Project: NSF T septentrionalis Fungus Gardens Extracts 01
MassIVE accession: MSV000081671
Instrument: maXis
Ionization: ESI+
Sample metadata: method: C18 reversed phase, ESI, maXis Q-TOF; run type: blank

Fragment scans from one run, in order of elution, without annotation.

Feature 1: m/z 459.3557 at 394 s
strong (>30%): 459.3561
medium (5-30%): 228.1232 244.9214 247.2411 253.0983 265.9558 287.1804 297.1706 337.2004 338.1994 352.8020 354.3345 359.2545 388.1249 403.0506 420.9058 457.3369
weak (<5%): 374.7827

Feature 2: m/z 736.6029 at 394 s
strong (>30%): 599.4917 736.6095
medium (5-30%): 197.1253 302.0887 369.2517 408.1169 457.0340 474.3729 474.4035 475.3906 486.1425 487.1913 498.3759 502.3327 560.8994 631.4119 664.9767 682.1189

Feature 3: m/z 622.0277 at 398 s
strong (>30%): 622.0290
medium (5-30%): 258.9174 298.9779 311.2511 317.1738 319.2025 324.2349 325.1059 325.2460 392.1685 457.9083 464.2907 478.0211 515.2269 518.9934 544.9949 579.3679 583.1989

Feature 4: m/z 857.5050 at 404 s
strong (>30%): 283.0194 502.3322 576.2604
medium (5-30%): 314.2814 327.2007 355.2009 440.2443 473.3210 503.3310 564.2084 575.5134 578.2454 599.5609 666.2571 711.4329 742.7213 759.0209 820.5145

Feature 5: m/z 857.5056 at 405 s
strong (>30%): 283.0193 502.3318
medium (5-30%): 284.0236 351.1338 355.2027 372.2310 503.3235 528.6682 528.9343 575.5096 576.2576 581.3589 586.9990 595.2825 599.5060 643.0007 729.4362 857.5099

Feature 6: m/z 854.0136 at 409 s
strong (>30%): 283.0232 321.2961 355.1929 440.2394 502.3267 550.2964 575.5054 576.2551 653.3635 668.4390 725.3972 807.9919 809.4501
medium (5-30%): 233.1674 356.1859 576.5240 612.4123 820.5162

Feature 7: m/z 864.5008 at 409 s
strong (>30%): 804.5429
medium (5-30%): 239.0957 355.1980 365.2391 382.2488 402.2106 440.2527 480.9921 585.8912 608.9757 634.3766 636.3511 667.3828 668.3751 678.8826 746.4728 809.4248 864.5128

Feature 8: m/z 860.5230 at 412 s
strong (>30%): 440.2564 503.3375 667.3662 804.5499 858.5133
medium (5-30%): 283.0126 284.0252 355.1953 502.3311 509.3010 568.3067 575.5111 600.5024 612.4083 613.4074 738.4024 805.5538 857.5009

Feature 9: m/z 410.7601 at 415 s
strong (>30%): 319.1989 337.2068 338.2053
medium (5-30%): 193.0827 253.9461 272.0511 312.8179 320.1933 321.2008 339.2152 355.2176 356.2271 357.2272 373.1781
weak (<5%): 221.0174 319.2573 320.0214 352.9586

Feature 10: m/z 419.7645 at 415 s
strong (>30%): 171.9940 266.9700 319.2022 323.0846 333.1831 335.1607 337.0060 337.2063 338.2007 340.2308 355.2172 359.2342 366.9707 381.0432 383.1237 387.1537 398.9495 414.0110

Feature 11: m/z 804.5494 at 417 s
strong (>30%): 599.5078 621.4822 622.4894 745.4828 746.4891 804.5568
medium (5-30%): 256.9630 466.2390 502.3319 525.3200 600.5091 615.3301 619.4776 623.4858 652.1703 680.2689 717.4363 747.4781

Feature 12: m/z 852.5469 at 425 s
strong (>30%): 283.0192 355.2397 575.5063 576.5084 808.0008
medium (5-30%): 214.1219 260.0027 355.1936 415.0452 432.0275 502.3268 573.4747 576.2430 612.4015 683.1708 754.4700 809.0073 834.9223

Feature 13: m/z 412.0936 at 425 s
strong (>30%): 337.2021
medium (5-30%): 240.1031 241.1004 250.1030 269.0025 274.9881 281.1637 282.9078 295.9685 300.0586 314.9017 319.1931 320.2041 321.1996 337.1045 338.2119 339.2189 355.2076

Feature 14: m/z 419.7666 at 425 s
strong (>30%): 181.0213 224.1057 225.0450 231.9282 291.2553 319.2007 333.1454 334.1754 337.1978 337.2300 338.2109 346.0239 353.1806 355.2071
medium (5-30%): 243.9483 250.9395 283.2594 401.0421

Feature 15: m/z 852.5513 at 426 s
strong (>30%): 502.3273 575.5025 808.0129
medium (5-30%): 203.1797 246.9169 249.1894 283.0168 302.1476 322.9323 408.6724 421.1358 437.1138 440.2515 507.3330 537.9626 576.4987 597.4989 850.0337

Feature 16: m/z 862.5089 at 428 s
strong (>30%): 283.0195 621.4713 745.4797 804.5502
medium (5-30%): 265.0572 270.1428 355.3364 368.2349 409.3530 503.3289 599.5079 600.5129 622.4924 732.9932 747.4802 805.5658 806.5469 826.4698

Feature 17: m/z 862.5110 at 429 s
strong (>30%): 745.4772 804.5543 805.5521
medium (5-30%): 184.0746 286.9942 425.2586 502.3184 507.2329 565.1848 576.5037 600.4957 618.0638 621.4796 656.6204 657.4265 728.7389 806.5483 860.4707

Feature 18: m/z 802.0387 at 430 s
strong (>30%): 621.4871 622.4808 745.4738 746.4736
medium (5-30%): 243.2206 271.1048 477.1880 502.3302 551.5104 599.5073 603.0471 619.4879 620.4700 711.4298 743.4528 744.4498 747.4686 762.3575

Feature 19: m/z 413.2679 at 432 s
strong (>30%): 319.1927 337.2033
medium (5-30%): 220.1301 228.0950 240.0964 311.2397 313.2510 317.1757 321.2255 327.0738 333.1670 335.1981 338.2120 339.2087 355.2125 356.2206 357.2329 377.2070

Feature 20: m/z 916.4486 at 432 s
strong (>30%): 502.3271 804.5634 805.5362 821.5117 916.4538
medium (5-30%): 221.0371 271.1715 311.2593 315.9232 318.2056 364.1858 575.5013 634.2192 745.4935 820.5326 856.5007 857.4991 913.4793

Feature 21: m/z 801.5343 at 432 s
strong (>30%): 599.5038 621.4847 622.4863 745.4785
medium (5-30%): 184.0721 388.9111 465.2238 474.1575 488.2294 502.3263 503.3300 534.7407 600.5102 619.4676 661.4556 717.4514 746.4893 766.5544

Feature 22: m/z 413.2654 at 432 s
strong (>30%): 319.1942 337.2047
medium (5-30%): 213.0684 217.1519 241.9789 253.1497 273.0984 309.9319 314.2867 320.1927 326.8930 338.2043 355.2188 359.1743 388.8503 392.1339 393.1977 411.1968

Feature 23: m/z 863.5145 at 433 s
strong (>30%): 502.3350 621.4860 745.4801 804.5531 805.5673
medium (5-30%): 209.1930 296.2115 300.2501 312.7909 355.1935 475.3413 510.2497 668.3623 685.0330 746.4865 747.4774 802.5459 806.5438

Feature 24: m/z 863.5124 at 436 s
strong (>30%): 621.4863 745.4699 746.4822 804.5498 805.5596
medium (5-30%): 286.9816 296.1967 323.1609 368.3377 524.3090 576.5328 599.5090 600.5036 601.5020 747.4806 806.5676 820.5157 826.4595

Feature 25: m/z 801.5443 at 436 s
strong (>30%): 502.3214 621.4897 745.4738 746.4734
medium (5-30%): 465.2438 502.2839 518.2114 597.1698 599.5018 619.4440 622.4765 645.7480 661.4281 662.9146 664.2789 737.2982 752.8443 772.0231

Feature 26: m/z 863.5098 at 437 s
strong (>30%): 621.4814 745.4850 804.5489 805.5543
medium (5-30%): 355.1958 356.2022 440.2572 502.3271 503.3275 534.9737 586.2849 599.4962 622.4846 746.4297 746.4706 747.4892 752.5499 806.5517

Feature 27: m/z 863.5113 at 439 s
strong (>30%): 621.4799 745.4683 746.4813 804.5498 805.5660
medium (5-30%): 424.2604 441.2592 600.4894 615.1945 622.4812 623.4913 651.5261 657.8417 739.4180 806.5535 807.5565 827.4604 828.4684

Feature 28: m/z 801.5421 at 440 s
strong (>30%): 621.4872 745.4755 746.4825
medium (5-30%): 285.0490 486.9312 491.3604 503.3350 599.5042 622.4808 661.9258 711.4320 712.4333 717.4423 746.5423 770.0455 775.0219 791.3458 801.5532

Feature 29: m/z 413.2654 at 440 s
strong (>30%): 337.2086 338.2094
medium (5-30%): 168.9900 215.1722 224.9943 247.1420 269.1825 319.1857 320.2019 321.1983 323.1889 339.2090 355.2121 356.2094 390.2559 396.4168 411.2713 413.2671

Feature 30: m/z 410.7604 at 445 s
strong (>30%): 337.2042
medium (5-30%): 310.1339 317.1916 319.1931 320.1967 338.2068 341.2153 355.2112
weak (<5%): 258.0378 284.9345 305.2141 318.1799 322.2208 327.3544 343.6898 352.9198 356.2062 359.1954

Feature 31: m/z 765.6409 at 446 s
strong (>30%): 576.5071 577.5009 578.5222 762.6220 765.6350
medium (5-30%): 184.0805 498.3776 500.3986 502.4025 575.5039 575.5378 621.4863 624.5157 647.3530 724.0401 761.2075 761.6171 763.6351

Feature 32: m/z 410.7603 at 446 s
strong (>30%): 337.2061
medium (5-30%): 223.1933 319.1940 335.1857 338.2077 339.2049 355.2113
weak (<5%): 196.9962 217.0785 250.1122 337.2518 357.0770

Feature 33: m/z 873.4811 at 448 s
strong (>30%): 502.3242 503.3268
medium (5-30%): 275.1178 278.9448 313.2739 337.2131 558.2648 577.5284 592.2220 595.4773 600.4999 622.1309 669.3972 681.3433 745.4703 745.5602 800.4297 873.4752

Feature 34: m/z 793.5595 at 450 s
strong (>30%): 184.0730 185.0742 245.0843 314.3061 474.7929 576.5082 600.5046 622.4981 661.9319 711.4390 727.0157 754.4744 755.4734 759.9619 782.5601 783.5951 785.5707
medium (5-30%): 746.4820

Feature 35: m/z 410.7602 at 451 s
strong (>30%): 319.1921 337.2029
medium (5-30%): 222.0237 320.2040 338.2067 355.2231
weak (<5%): 250.1060 258.1194 281.2616 307.2708 322.0467 335.1796 337.3135 340.1976 342.2088 351.2652 355.4238 357.2216

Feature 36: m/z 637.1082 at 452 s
strong (>30%): 637.1035
medium (5-30%): 184.0712 223.0639 267.2743 285.0207 326.9888 343.0130 344.9566 357.0743 358.0880 361.0238 384.9589 396.2741 412.1006 418.0371 450.1472 474.7092 548.4377

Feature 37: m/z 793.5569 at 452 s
strong (>30%): 184.0722 502.3270 589.3807 711.4155 745.4778 782.5574 784.5787
medium (5-30%): 185.0709 194.1185 249.1252 407.9678 477.1809 477.3484 612.5662 621.4675 746.5029 783.5725 783.6428

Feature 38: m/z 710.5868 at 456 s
strong (>30%): 446.3542 474.3721 708.5805 710.5973
medium (5-30%): 242.2423 279.8510 363.2100 400.9402 428.3283 431.1769 467.2022 470.1873 490.3040 505.2766 543.3607 573.4767 648.3969 651.3032

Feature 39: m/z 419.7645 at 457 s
strong (>30%): 319.1993 334.1502 335.1651 336.1853 337.1980 341.2070
medium (5-30%): 227.0373 259.1516 272.0935 294.0714 303.2090 331.1888 333.1473 339.2083 346.9965 351.1556 378.7477 399.3286

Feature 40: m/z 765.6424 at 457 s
strong (>30%): 576.5014 577.5139 578.5154 761.6058 762.6142 763.6298 765.6395
medium (5-30%): 238.2264 454.3455 481.3717 484.3943 498.3776 499.3748 500.3901 502.4135 503.4180 575.5002 600.5040

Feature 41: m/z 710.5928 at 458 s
strong (>30%): 474.3708 708.5854 710.5859
medium (5-30%): 274.1182 354.0389 393.3029 409.0804 410.7580 413.1432 457.3629 472.3665 475.3858 479.7252 494.3813 574.4805 575.4988 600.5043 707.4792

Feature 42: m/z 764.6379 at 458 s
strong (>30%): 575.5018 576.5062 577.5141 761.6161 762.6116 764.6401
medium (5-30%): 184.0734 236.1427 239.2379 351.2706 480.3695 498.3772 499.3844 500.3926 502.4062 503.4120 578.5190 760.6094

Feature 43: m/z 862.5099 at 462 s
strong (>30%): 745.4783 804.5496 805.5535
medium (5-30%): 283.0171 337.2809 539.2280 575.4995 576.5023 600.4940 601.5206 621.4822 622.4883 623.4919 746.4813 747.4880 806.5460 820.4971 859.4993

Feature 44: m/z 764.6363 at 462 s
strong (>30%): 575.5005 576.5064 577.5087 761.6100 762.6223 764.6369
medium (5-30%): 184.0825 239.2325 329.2823 337.2672 498.3735 499.3826 502.4038 601.5103 623.4962 760.6058 760.6636 761.4760

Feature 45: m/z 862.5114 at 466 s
strong (>30%): 745.4791 804.5494
medium (5-30%): 283.0175 284.0206 502.3245 503.3482 575.4963 599.5154 600.5066 608.3727 621.4863 622.4885 746.4832 805.5609 806.5580 820.5110 826.4728 859.0182

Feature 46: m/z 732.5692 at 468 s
strong (>30%): 474.3770 498.3806
medium (5-30%): 184.0707 236.1474 456.3633 470.3524 472.2541 472.3611 473.3714 476.3410 480.3660 499.3723 643.4800 645.5038 730.5585 732.5759
weak (<5%): 337.2678 563.5104

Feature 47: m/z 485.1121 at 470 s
strong (>30%): 225.0444 227.0403 299.0629 301.0627 485.1098
medium (5-30%): 209.0249 223.0652 224.0691 226.0469 229.0410 269.0025 270.0012 281.0529 283.0518 284.0427 300.0610 302.0561 357.0638

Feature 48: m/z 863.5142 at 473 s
strong (>30%): 621.4813 622.4994 745.4722 804.5472 805.5553
medium (5-30%): 283.0224 368.2449 502.3230 599.5153 601.5073 626.1484 746.4830 747.4750 747.7775 760.4982 806.5610 826.4622 859.4774

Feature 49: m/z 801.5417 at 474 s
strong (>30%): 621.4865 745.4736
medium (5-30%): 502.3291 599.5075 600.5045 619.4776 622.4898 711.4451 712.4264 746.4805
weak (<5%): 488.1654 548.1403 564.3834 598.3568 623.4921 712.5355 743.4706 747.4694

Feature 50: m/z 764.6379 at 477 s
strong (>30%): 498.3751 502.4081 575.5012 576.5030 577.5078 761.6061 762.6205 764.6376
medium (5-30%): 184.0769 236.1480 351.2755 480.3603 499.3863 500.3918 503.4121 578.5139 674.5335 760.6072

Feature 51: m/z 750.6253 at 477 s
strong (>30%): 184.0746 750.6152
medium (5-30%): 182.1231 368.2641 370.2303 415.2853 466.2370 474.3818 488.3910 498.3760 503.4554 576.5212 634.3572 646.9925 734.5781 735.5999 748.5943 748.6359

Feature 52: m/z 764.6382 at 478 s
strong (>30%): 498.3784 575.4999 576.5065 577.5034 760.6055 761.6074 762.6191 764.6371
medium (5-30%): 184.0772 236.1552 263.2342 314.2731 337.2760 499.3873 500.3994 501.4011 502.4099 503.4206

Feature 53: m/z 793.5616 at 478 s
strong (>30%): 184.0721 745.4662 782.5675
medium (5-30%): 498.2104 502.3293 575.5076 576.5089 596.4844 621.4860 711.4387 712.4382 716.2297 736.5048 746.4811 779.5280 783.5721 784.5856 790.6083

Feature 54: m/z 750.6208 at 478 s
strong (>30%): 184.0728 750.6172
medium (5-30%): 236.1406 247.1497 264.2426 266.2539 303.0738 480.3591 488.3980 525.2053 527.2871 575.5087 576.5005 694.2462 734.6035 735.6185 748.4752 748.6039

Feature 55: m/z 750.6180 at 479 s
strong (>30%): 750.6170
medium (5-30%): 184.0697 191.1825 305.2390 306.9047 359.2076 374.1807 382.2419 488.4012 506.3875 518.2181 536.9796 546.2141 575.4915 576.5138 605.4846 735.5999 748.6138

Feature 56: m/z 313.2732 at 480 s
strong (>30%): 225.0439 227.0242 248.9872 265.0181 266.0219 267.0000 281.0502 283.0335 284.0299 299.0599 300.0623
medium (5-30%): 191.0051 209.0121 226.0401 269.9810 282.0565 285.0239 301.0630

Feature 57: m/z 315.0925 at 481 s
strong (>30%): 225.0439 265.0186 266.9997 283.0309 284.0310 299.0598
medium (5-30%): 226.0396 227.0312 229.0029 248.9980 266.0179 268.0002 281.0536 282.0508 285.0258 286.0253 300.0573 301.0670

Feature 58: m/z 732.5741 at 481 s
strong (>30%): 474.3789 498.3754
medium (5-30%): 183.0132 184.0721 236.1502 456.3691 470.3467 471.3510 472.3610 473.3698 475.3757 480.3627 481.3651 496.3606 549.4963 645.5048 730.5671 732.5767

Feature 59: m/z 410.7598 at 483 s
strong (>30%): 337.2030
medium (5-30%): 224.1113 319.1977 321.2294 338.2063 339.2134 355.2158 356.2056
weak (<5%): 258.0404 264.2400 273.0778 276.0504 317.1698 320.1969 321.1907 342.1970 363.2220 372.7882

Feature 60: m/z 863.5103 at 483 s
strong (>30%): 621.4802 745.4769 804.5482 805.5576
medium (5-30%): 262.0511 263.2544 283.0139 502.3343 579.5319 599.5009 600.5029 622.4943 746.4752 747.4965 793.0146 806.5538 822.5322 826.4584
